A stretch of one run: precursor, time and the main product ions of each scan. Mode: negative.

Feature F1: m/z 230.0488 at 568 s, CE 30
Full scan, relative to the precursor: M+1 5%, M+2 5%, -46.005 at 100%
217.609 : 100; 184.042 : 66; 84.446 : 32; 111.798 : 29; 192.328 : 28; 109.769 : 28; 226.053 : 26; 185.134 : 24

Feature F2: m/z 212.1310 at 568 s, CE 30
148.112 : 100; 146.097 : 44; 141.000 : 32; 92.049 : 28; 136.043 : 20; 156.012 : 20; 134.027 : 6

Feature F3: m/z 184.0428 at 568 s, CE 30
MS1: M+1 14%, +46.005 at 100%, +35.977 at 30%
184.043 : 100; 166.032 : 13; 76.969 : 6; 94.979 : 3; 182.026 : 2; 157.051 : 1; 78.984 : 1; 148.023 : 1

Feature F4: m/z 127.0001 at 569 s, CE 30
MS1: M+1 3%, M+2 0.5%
81.808 : 100; 122.454 : 99

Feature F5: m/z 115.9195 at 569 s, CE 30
115.920 : 100; 99.924 : 27; 89.013 : 17

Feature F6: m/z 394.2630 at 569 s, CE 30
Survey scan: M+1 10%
217.619 : 100; 73.617 : 27; 337.940 : 25; 117.722 : 22; 116.440 : 22; 99.721 : 21

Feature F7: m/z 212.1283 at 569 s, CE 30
148.112 : 100; 146.097 : 44; 141.000 : 34; 92.049 : 32; 136.043 : 25; 156.011 : 24

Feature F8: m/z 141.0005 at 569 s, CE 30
118.145 : 100; 94.334 : 97; 114.749 : 90; 101.900 : 85

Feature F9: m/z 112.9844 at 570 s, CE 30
90.058 : 100; 81.106 : 97; 74.956 : 89; 74.931 : 87; 81.911 : 84; 76.959 : 83; 103.080 : 79; 77.005 : 74

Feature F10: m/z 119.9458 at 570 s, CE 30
92.790 : 100; 89.783 : 93; 110.424 : 89

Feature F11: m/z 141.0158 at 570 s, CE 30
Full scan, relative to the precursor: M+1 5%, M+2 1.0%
93.988 : 100; 80.006 : 93; 115.101 : 92; 89.966 : 90; 118.044 : 90; 130.853 : 88; 129.877 : 82; 87.010 : 78; 87.942 : 77; 134.986 : 76; 83.887 : 74

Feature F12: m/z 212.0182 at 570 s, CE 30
148.112 : 100; 146.096 : 48; 92.049 : 30; 141.001 : 30; 136.043 : 24; 156.012 : 20

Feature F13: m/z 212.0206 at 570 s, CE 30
148.112 : 100; 146.096 : 45; 141.001 : 29; 92.049 : 27; 136.043 : 24; 156.012 : 18; 134.027 : 6

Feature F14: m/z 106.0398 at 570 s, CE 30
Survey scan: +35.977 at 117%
106.040 : 100

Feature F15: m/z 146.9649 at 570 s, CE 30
90.446 : 100; 122.235 : 83; 84.741 : 78; 87.425 : 71

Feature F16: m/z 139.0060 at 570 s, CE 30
96.959 : 100; 139.006 : 34; 130.582 : 7; 127.194 : 5; 132.495 : 5

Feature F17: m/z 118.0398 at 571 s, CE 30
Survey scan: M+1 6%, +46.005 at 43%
118.040 : 100; 100.924 : 62; 91.029 : 31; 110.002 : 15; 106.117 : 13

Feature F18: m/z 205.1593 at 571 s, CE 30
205.159 : 100; 162.893 : 26; 131.822 : 1; 107.108 : 1

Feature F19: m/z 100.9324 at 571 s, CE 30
100.932 : 100; 99.925 : 53

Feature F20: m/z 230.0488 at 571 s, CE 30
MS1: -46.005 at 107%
218.791 : 100; 184.043 : 60; 110.036 : 27; 113.108 : 26

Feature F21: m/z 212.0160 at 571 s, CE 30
148.112 : 100; 146.096 : 42; 92.049 : 31; 141.000 : 27; 136.043 : 23; 156.011 : 20

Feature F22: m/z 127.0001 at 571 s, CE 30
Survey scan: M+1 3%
102.207 : 100; 82.113 : 85

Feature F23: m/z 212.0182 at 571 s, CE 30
148.112 : 100; 146.096 : 41; 141.000 : 33; 92.049 : 29; 136.043 : 20; 156.011 : 20

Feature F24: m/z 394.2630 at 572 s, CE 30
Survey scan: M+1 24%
217.623 : 100; 158.123 : 56; 160.403 : 46; 75.829 : 43

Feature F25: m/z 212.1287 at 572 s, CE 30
148.112 : 100; 146.097 : 42; 141.000 : 32; 92.049 : 28; 136.043 : 26; 156.012 : 23

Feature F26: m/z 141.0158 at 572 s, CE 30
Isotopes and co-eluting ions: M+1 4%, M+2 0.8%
122.746 : 100; 120.145 : 98; 95.108 : 90; 77.402 : 83; 110.101 : 82; 78.600 : 76

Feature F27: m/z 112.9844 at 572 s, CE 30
107.689 : 100

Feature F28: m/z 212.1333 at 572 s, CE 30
148.112 : 100; 146.097 : 41; 141.001 : 29; 92.049 : 29; 136.043 : 22; 156.011 : 19

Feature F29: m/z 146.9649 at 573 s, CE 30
70.530 : 100; 73.522 : 84

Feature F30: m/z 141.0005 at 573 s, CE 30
74.640 : 100; 97.718 : 97

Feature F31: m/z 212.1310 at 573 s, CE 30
148.112 : 100; 146.096 : 46; 92.049 : 30; 141.000 : 29; 156.011 : 21; 136.043 : 19; 134.027 : 5

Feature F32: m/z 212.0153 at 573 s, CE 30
148.112 : 100; 146.096 : 50; 92.049 : 33; 141.001 : 29; 156.012 : 22; 136.043 : 21

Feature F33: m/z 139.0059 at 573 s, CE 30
96.959 : 100; 139.006 : 33; 78.387 : 5; 123.311 : 4

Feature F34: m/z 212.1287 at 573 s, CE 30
148.112 : 100; 146.097 : 47; 92.049 : 33; 141.000 : 29; 136.043 : 21; 156.012 : 19; 134.027 : 6

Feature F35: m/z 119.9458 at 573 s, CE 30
108.657 : 100; 90.779 : 93

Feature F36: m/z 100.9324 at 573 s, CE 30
100.932 : 100; 93.903 : 1

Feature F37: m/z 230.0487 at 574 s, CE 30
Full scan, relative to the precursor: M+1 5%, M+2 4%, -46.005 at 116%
217.616 : 100; 184.043 : 54; 75.026 : 30

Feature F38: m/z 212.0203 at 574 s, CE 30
148.112 : 100; 146.097 : 45; 92.049 : 31; 141.001 : 29; 156.012 : 21; 136.043 : 19

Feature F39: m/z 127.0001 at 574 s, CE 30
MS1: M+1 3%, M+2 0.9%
85.970 : 100; 83.053 : 94; 122.978 : 88; 92.052 : 86; 87.922 : 83; 85.055 : 81; 78.901 : 77; 81.041 : 71

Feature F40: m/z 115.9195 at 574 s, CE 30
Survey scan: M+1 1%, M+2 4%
115.920 : 100; 99.925 : 25; 89.013 : 6

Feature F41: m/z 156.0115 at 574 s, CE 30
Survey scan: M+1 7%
156.012 : 100; 92.049 : 41; 129.045 : 2; 79.980 : 2; 78.972 : 2; 86.928 : 1

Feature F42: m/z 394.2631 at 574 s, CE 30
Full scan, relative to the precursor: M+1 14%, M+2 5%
215.704 : 100; 77.381 : 19; 91.503 : 19

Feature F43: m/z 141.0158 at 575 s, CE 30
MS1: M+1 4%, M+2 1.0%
101.723 : 100; 106.180 : 82

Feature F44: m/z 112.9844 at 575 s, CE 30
85.696 : 100; 91.173 : 80

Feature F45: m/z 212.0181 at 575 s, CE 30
148.112 : 100; 146.096 : 42; 141.000 : 29; 92.049 : 28; 136.043 : 20; 156.012 : 19

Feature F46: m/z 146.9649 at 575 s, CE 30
136.157 : 100; 87.017 : 98

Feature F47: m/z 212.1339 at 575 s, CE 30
148.112 : 100; 146.097 : 47; 141.000 : 32; 92.049 : 30; 136.043 : 23; 156.012 : 22; 134.027 : 7

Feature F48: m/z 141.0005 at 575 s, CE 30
93.483 : 100; 126.560 : 89

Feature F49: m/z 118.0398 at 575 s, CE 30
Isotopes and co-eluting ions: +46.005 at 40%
118.040 : 100; 100.924 : 61; 91.029 : 49; 90.911 : 13; 107.079 : 11

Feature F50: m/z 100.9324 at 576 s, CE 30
100.932 : 100; 99.925 : 51

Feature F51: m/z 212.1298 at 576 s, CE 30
148.112 : 100; 146.097 : 44; 92.049 : 26; 141.000 : 25; 136.043 : 20; 156.012 : 18; 134.027 : 5

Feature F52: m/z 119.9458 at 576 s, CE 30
77.791 : 100

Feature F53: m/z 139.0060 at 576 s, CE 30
96.959 : 100; 139.006 : 50; 80.222 : 6; 83.717 : 5; 136.408 : 5

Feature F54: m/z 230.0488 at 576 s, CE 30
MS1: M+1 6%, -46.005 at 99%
218.789 : 100; 184.043 : 55; 206.022 : 29; 89.117 : 28; 176.828 : 27

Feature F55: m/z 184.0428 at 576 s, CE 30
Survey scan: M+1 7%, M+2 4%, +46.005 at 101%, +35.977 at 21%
184.043 : 100; 166.032 : 13; 76.969 : 6; 94.979 : 3; 182.028 : 1; 164.016 : 1

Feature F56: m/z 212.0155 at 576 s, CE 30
148.112 : 100; 146.097 : 46; 141.001 : 32; 92.049 : 31; 136.043 : 24; 156.012 : 20

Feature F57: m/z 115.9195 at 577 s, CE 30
115.919 : 100; 99.925 : 20; 89.014 : 16

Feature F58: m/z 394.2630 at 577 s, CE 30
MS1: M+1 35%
220.415 : 100; 151.398 : 32; 151.106 : 31; 145.994 : 30; 101.908 : 26

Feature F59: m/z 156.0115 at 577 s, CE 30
156.012 : 100; 92.049 : 39; 78.972 : 2; 90.009 : 1; 77.945 : 1

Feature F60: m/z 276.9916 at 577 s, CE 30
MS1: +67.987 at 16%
127.000 : 100; 112.984 : 66; 220.748 : 9; 141.016 : 7; 128.008 : 7; 94.923 : 7; 134.034 : 6

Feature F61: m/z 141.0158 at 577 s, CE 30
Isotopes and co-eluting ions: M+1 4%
98.950 : 100; 116.937 : 99; 107.145 : 94; 136.955 : 93; 128.144 : 93; 83.003 : 86; 129.126 : 85; 125.117 : 83; 73.993 : 82; 80.060 : 80; 131.071 : 75

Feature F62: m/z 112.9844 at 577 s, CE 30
89.736 : 100

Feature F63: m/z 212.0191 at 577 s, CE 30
148.112 : 100; 146.096 : 45; 92.049 : 29; 141.000 : 28; 136.043 : 22; 156.011 : 19

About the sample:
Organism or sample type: Homo sapiens
Instrument: Thermo Q Exactive HF hybrid Orbitrap
Preparation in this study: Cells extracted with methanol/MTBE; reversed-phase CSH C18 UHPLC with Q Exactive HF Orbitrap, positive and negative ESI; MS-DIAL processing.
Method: reversed phase C18, negative mode
Time: 12 days
Material: iPSC-derived cardiomyocytes
Genotype: wild type
Treatment: fatty acid supplementation
Mass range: lowmz
Study: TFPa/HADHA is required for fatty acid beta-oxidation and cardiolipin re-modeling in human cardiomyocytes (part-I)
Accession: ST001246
